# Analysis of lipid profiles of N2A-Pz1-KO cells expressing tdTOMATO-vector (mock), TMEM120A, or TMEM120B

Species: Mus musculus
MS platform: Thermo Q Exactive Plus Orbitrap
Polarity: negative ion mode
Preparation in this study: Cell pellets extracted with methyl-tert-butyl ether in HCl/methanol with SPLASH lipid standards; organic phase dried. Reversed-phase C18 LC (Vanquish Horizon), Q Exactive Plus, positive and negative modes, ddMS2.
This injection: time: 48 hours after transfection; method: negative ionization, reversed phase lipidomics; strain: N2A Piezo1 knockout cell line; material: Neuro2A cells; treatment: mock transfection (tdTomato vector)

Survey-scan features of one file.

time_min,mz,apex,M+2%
15.00,790.656,9.2e4,-
15.00,602.565,6.3e4,-
15.00,740.678,5.7e4,-
15.00,225.150,5.1e4,-
15.01,713.632,2.5e5,-
15.01,600.568,1.9e5,-
15.01,725.997,1.7e5,-
15.01,852.653,1.6e5,-
15.01,687.608,1.5e5,-
15.01,1013.726,1.3e5,-
15.01,908.678,7.3e4,-
15.01,1129.594,7.1e4,-
15.01,649.624,6.0e4,-
15.01,501.467,5.9e4,-
15.01,318.905,5.8e4,-
15.01,932.904,4.5e4,-
15.01,639.557,2.8e5,-
15.01,743.641,2.3e5,-
15.01,700.485,2.1e5,-
15.01,733.600,1.4e5,-
15.01,653.583,8.1e4,-
15.01,772.676,7.8e4,-
15.01,253.145,5.5e4,-
15.01,706.488,5.3e4,-
15.02,831.819,8.9e4,-
15.02,627.622,4.3e4,-
15.03,549.561,2.7e5,-
15.03,878.668,7.7e4,-
15.03,687.632,7.5e4,-
15.03,780.711,6.7e4,-
15.03,595.542,5.7e4,-
15.03,736.674,5.1e4,-
15.03,271.228,4.7e4,-
15.03,678.606,4.5e4,-
15.04,692.657,2.2e5,-
15.04,907.678,2.2e5,-
15.04,906.676,2.0e5,-
15.04,676.626,1.9e5,-
15.04,907.713,6.0e4,-
15.04,621.923,5.6e4,-
15.04,353.342,5.3e4,-
15.04,769.560,4.7e4,-
15.04,817.581,4.6e4,-
15.05,771.673,2.5e5,-
15.05,700.989,1.5e5,-
15.05,651.949,1.1e5,-
15.05,966.721,8.9e4,-
15.05,649.634,7.7e4,-
15.05,1150.855,5.8e4,-
15.05,959.712,5.6e4,-
15.05,291.989,5.1e4,-
15.05,1137.344,5.1e4,-
15.05,289.031,5.0e4,-
15.05,876.709,4.8e4,-
15.05,200.997,4.5e4,-
15.05,981.740,4.4e4,-
15.05,269.088,4.3e4,-
15.06,734.667,3.1e5,-
15.06,933.693,2.9e5,-
15.06,726.503,2.6e5,-
15.06,992.736,2.0e5,-
15.06,1149.346,1.1e5,-
15.06,638.629,1.1e5,-
15.06,660.542,6.6e4,-
15.06,737.642,5.3e4,-
15.06,842.596,5.1e4,-
15.06,277.145,4.6e4,-
15.07,854.668,8.1e4,-
15.07,270.252,6.3e4,-
15.07,1162.354,5.3e4,-
15.07,460.330,8.2e4,-
15.07,492.889,7.9e4,-
15.07,980.736,6.3e4,-
15.07,664.625,6.1e4,-
15.07,1038.738,4.4e4,-
15.08,645.561,1.9e5,-
15.08,686.559,1.0e5,-
15.08,745.599,7.2e4,-
15.08,661.535,5.3e4,-
15.08,703.590,4.3e4,-
15.09,490.892,1.4e5,-
15.09,897.685,1.0e5,-
15.09,681.678,9.8e4,-
15.09,688.555,5.6e4,-
15.09,752.680,5.5e4,-
15.09,520.351,4.9e4,-
15.09,720.502,4.1e4,-
15.10,240.983,3.0e5,-
15.10,452.455,1.8e5,-
15.10,659.539,1.1e5,-
15.10,723.671,1.0e5,-
15.10,685.592,1.0e5,-
15.10,712.575,9.8e4,-
15.10,547.546,6.7e4,-
15.10,1150.352,6.4e4,-
15.10,1163.360,6.2e4,-
15.10,1018.751,5.3e4,-
15.10,788.977,4.9e4,-
15.10,932.690,4.5e4,-
15.11,637.625,2.3e5,-
15.11,641.573,9.5e4,-
15.11,559.471,8.8e4,-
15.11,755.699,6.2e4,-
15.11,772.620,4.8e4,-
15.11,702.499,4.7e4,-
15.11,325.311,4.2e4,-
15.12,801.809,1.4e5,-
15.12,617.529,1.2e5,-
15.12,297.280,7.5e4,-
15.12,239.096,6.8e4,-
15.12,667.661,6.7e4,-
15.12,983.755,6.0e4,-
15.12,267.144,5.7e4,-
15.12,540.463,5.6e4,-
15.13,727.005,2.2e5,-
15.13,722.668,2.1e5,-
15.13,685.557,1.1e5,-
15.13,257.240,1.0e5,-
15.13,740.012,5.5e4,-
15.13,713.577,4.8e4,-
15.14,426.877,1.3e5,-
15.14,643.544,1.2e5,-
15.14,754.696,1.0e5,-
15.14,701.997,9.9e4,-
15.14,771.617,7.5e4,-
15.14,513.444,7.1e4,-
15.14,898.689,5.6e4,-
15.14,711.572,5.0e4,-
15.14,788.657,4.5e4,-
15.14,753.608,4.1e4,-
15.14,814.672,1.0e5,-
15.14,738.589,4.4e4,-
15.14,817.652,4.3e4,-
15.14,441.069,4.2e4,-
15.15,544.966,4.7e4,-
15.16,727.510,1.7e5,-
15.16,701.495,1.4e5,-
15.16,519.348,1.0e5,-
15.16,640.600,4.2e4,-
15.17,561.562,1.6e5,-
15.17,982.752,7.7e4,-
15.17,873.868,6.7e4,-
15.17,1160.599,6.6e4,-
15.17,918.719,6.3e4,-
15.17,798.721,6.1e4,-
15.17,253.145,4.6e4,-
15.17,682.682,4.6e4,-
15.17,215.092,4.1e4,-
15.18,575.577,3.3e5,-
15.18,916.740,2.7e5,-
15.18,891.729,2.5e5,-
15.18,651.641,2.4e5,17
15.18,257.240,1.2e5,-
15.18,715.003,1.1e5,-
15.18,857.687,5.2e4,-
15.18,393.268,4.6e4,-
15.18,724.684,4.2e4,-
15.19,503.483,2.8e5,-
15.19,668.592,5.8e4,-
15.19,739.510,4.7e4,-
15.19,762.636,4.3e4,-
15.20,1157.624,1.8e5,19
15.20,944.737,1.3e5,-
15.20,711.672,6.3e4,-
15.20,529.499,4.4e4,-
15.20,856.684,1.0e5,-
15.20,715.508,5.4e4,-
15.20,479.024,4.3e4,-
15.21,652.625,7.1e4,-
15.22,667.588,1.5e5,-
15.22,703.568,4.4e4,-
15.23,736.683,3.0e5,-
15.23,739.657,7.3e4,-
15.23,723.616,6.8e4,-
15.24,728.013,1.3e5,-
15.24,491.483,1.1e5,-
15.24,761.632,6.2e4,-
15.24,694.673,6.2e4,-
15.24,681.616,5.1e4,-
15.25,893.700,4.7e4,-
15.25,873.686,4.5e4,-
15.26,1040.754,9.8e4,-
15.26,771.589,5.5e4,-
15.26,768.711,4.5e4,-
15.26,740.517,4.2e4,-
15.26,741.661,4.1e4,-
15.26,995.755,4.1e4,-
15.26,737.687,1.7e5,-
15.26,908.692,6.5e4,-
15.26,779.602,5.1e4,-
15.27,592.612,9.4e4,-
15.27,1014.739,7.3e4,-
15.28,798.642,4.6e4,-
15.28,780.711,4.4e4,-
15.29,782.727,1.0e5,-
15.29,857.649,7.1e4,-
15.29,797.689,6.0e4,-
15.29,798.606,4.7e4,-
15.29,688.575,4.7e4,-
15.30,984.768,3.4e5,-
15.30,960.764,2.5e5,-
15.30,1020.767,1.1e5,27
15.31,961.727,1.5e5,-
15.31,935.709,1.2e5,-
15.31,738.700,7.4e4,-
15.31,1041.757,7.0e4,-
15.31,994.752,6.7e4,-
15.31,773.632,6.7e4,-
15.31,651.912,5.9e4,-
15.31,899.701,5.3e4,-
15.32,263.950,5.6e4,-
15.32,473.283,4.5e4,-
15.32,689.568,4.1e4,-
15.33,591.608,2.1e5,-
15.33,687.571,9.6e4,-
15.33,740.605,1.1e5,-
15.33,843.858,1.1e5,-
15.33,799.648,1.0e5,-
15.33,257.240,1.0e5,-
15.33,669.604,7.8e4,-
15.33,494.502,4.8e4,-
15.34,714.590,1.2e5,-
15.34,808.742,5.0e4,-
15.34,709.709,4.6e4,-
15.34,915.914,4.5e4,-
15.35,713.587,1.3e5,-
15.35,696.625,5.2e4,-
15.35,766.623,4.2e4,-
15.36,1010.783,5.0e4,-
15.36,627.536,4.4e4,-
15.37,542.479,4.5e4,-
15.38,568.495,6.6e4,-
15.39,671.575,5.4e4,-
15.39,651.604,4.6e4,-
15.39,479.483,2.0e5,-
15.39,257.240,1.0e5,-
15.39,604.612,5.5e4,-
15.39,316.908,4.7e4,-
15.40,587.502,1.1e5,-
15.40,541.475,9.5e4,-
15.40,723.725,7.5e4,-
15.40,739.602,5.1e4,-
15.41,531.514,2.2e5,-
15.41,695.621,9.8e4,-
15.41,706.673,4.7e4,-
15.42,972.768,4.9e4,-
15.43,257.240,1.2e5,-
15.43,751.649,6.5e4,-
15.43,944.773,6.0e4,-
15.43,289.034,5.1e4,-
15.43,589.593,4.6e4,-
15.44,605.624,2.6e5,-
15.44,725.631,6.3e4,-
15.44,796.742,5.8e4,-
15.44,621.647,5.5e4,-
15.45,617.625,1.9e5,-
15.45,603.608,1.2e5,-
15.45,764.716,5.7e4,-
15.46,752.717,4.4e4,-
15.47,918.756,1.2e5,-
15.47,680.658,4.8e4,-
15.47,902.720,4.6e4,-
15.48,961.772,1.5e5,-
15.50,901.717,7.7e4,-
15.52,988.793,1.1e5,-
15.52,962.775,6.1e4,-
15.53,715.602,1.8e5,-
15.53,801.663,1.2e5,-
15.53,989.758,9.8e4,-
15.53,799.705,5.6e4,-
15.53,886.907,5.0e4,-
15.53,825.720,4.5e4,-
15.54,1012.798,2.8e5,-
15.54,766.732,7.9e4,-
15.54,810.758,7.9e4,-
15.54,963.743,7.7e4,-
15.54,1068.787,5.4e4,-
15.54,743.625,5.1e4,-
15.54,783.655,4.3e4,-
15.54,267.233,4.3e4,-
15.54,1015.774,4.2e4,-
15.55,1048.797,6.1e4,-
15.57,885.904,7.4e4,-
15.58,742.621,1.8e5,-
15.58,768.639,1.2e5,-
15.58,697.637,6.9e4,-
15.58,673.592,6.4e4,-
15.58,828.682,5.9e4,-
15.58,717.598,5.5e4,-
15.58,804.676,4.3e4,-
15.59,633.656,1.5e5,-
15.59,802.666,6.8e4,-
15.60,741.618,1.4e5,-
15.61,827.679,9.0e4,-
15.61,723.652,7.5e4,-
15.62,257.240,1.1e5,-
15.63,791.679,2.2e5,-
15.63,863.696,1.2e5,-
15.63,803.673,7.4e4,-
15.63,765.773,5.0e4,-
15.64,507.514,8.3e4,-
15.65,343.285,5.6e4,-
15.65,793.616,5.5e4,-
15.67,753.664,7.1e4,-
15.67,286.039,4.2e4,-
15.68,1038.813,5.7e4,-
15.69,659.671,1.5e5,-
15.69,290.969,1.1e5,-
15.69,446.969,4.9e4,-
15.69,794.620,4.1e4,-
15.70,535.537,4.8e4,-
15.70,227.165,4.1e4,-
15.71,779.679,4.6e4,-
15.71,754.668,4.2e4,-
15.71,661.687,3.1e5,-
15.71,645.655,8.2e4,-
15.71,818.762,7.5e4,-
15.73,647.671,1.8e5,-
15.73,817.616,4.6e4,-
15.73,467.006,4.5e4,-
15.73,663.693,4.4e4,-
15.75,1076.831,4.3e4,-
15.76,662.690,1.5e5,-
15.76,775.615,1.1e5,-
15.76,991.774,4.3e4,-
15.76,263.072,4.2e4,-
15.77,905.832,8.0e4,-
15.78,989.802,4.9e4,-
15.79,906.835,4.7e4,-
15.80,1017.789,7.8e4,-
15.81,776.618,6.5e4,-
15.81,1016.786,4.3e4,-
15.81,771.659,4.1e4,-
15.82,1040.829,3.2e5,-
15.82,743.633,1.0e5,30
15.82,829.694,6.9e4,-
15.82,990.766,5.8e4,-
15.82,927.950,5.7e4,-
15.82,794.763,4.7e4,-
15.84,675.704,9.4e4,-
15.84,313.165,5.6e4,-
15.84,796.669,5.1e4,-
15.84,770.654,8.9e4,-
15.85,1018.792,5.0e4,-
15.86,1067.850,4.7e4,-
15.87,326.188,1.5e5,-
15.87,795.702,7.2e4,-
15.87,769.651,6.7e4,-
15.87,725.668,5.9e4,-
15.87,676.707,5.6e4,-
15.87,820.714,5.1e4,-
15.87,1113.600,4.9e4,-
15.87,286.039,4.2e4,-
15.88,1043.804,5.6e4,-
15.90,340.203,1.2e5,-
15.90,819.710,9.7e4,-
15.90,1066.847,5.9e4,-
15.91,1114.603,4.1e4,-
15.93,846.796,5.3e4,-
15.95,263.035,6.6e4,-
15.95,286.039,5.0e4,-
15.96,937.773,1.9e5,-
15.96,561.562,1.1e5,-
15.96,687.704,5.4e4,-
15.97,897.779,6.8e4,-
15.98,938.777,1.1e5,-
16.00,689.720,1.1e5,-
16.00,702.723,4.5e4,-
16.02,594.963,6.8e4,-
16.03,1042.845,2.8e5,-
16.03,704.738,1.0e5,-
16.03,923.795,5.3e4,37
16.04,1070.873,7.6e4,-
16.04,933.863,7.4e4,-
16.05,701.719,8.1e4,-
16.06,703.735,1.7e5,-
16.07,1043.848,1.7e5,-
16.07,286.039,4.8e4,-
16.07,1094.877,4.2e4,-
16.08,288.998,6.4e4,-
16.08,1045.819,6.4e4,-
16.09,1068.863,2.9e5,-
16.09,1071.837,4.5e4,-
16.10,795.711,1.6e5,-
16.12,1044.816,4.5e4,-
16.14,821.726,2.8e5,-
16.15,1053.888,8.5e4,36
16.16,848.747,7.1e4,-
16.19,847.743,1.0e5,-
16.19,718.754,4.1e4,-
16.20,619.923,4.5e4,-
16.21,286.039,6.0e4,-
16.22,717.751,7.1e4,-
16.26,925.810,1.1e5,-
16.27,968.781,6.0e4,-
16.27,941.763,5.7e4,-
16.28,926.814,7.0e4,-
16.28,286.039,5.4e4,-
16.29,952.831,6.0e4,-
16.31,731.766,7.9e4,-
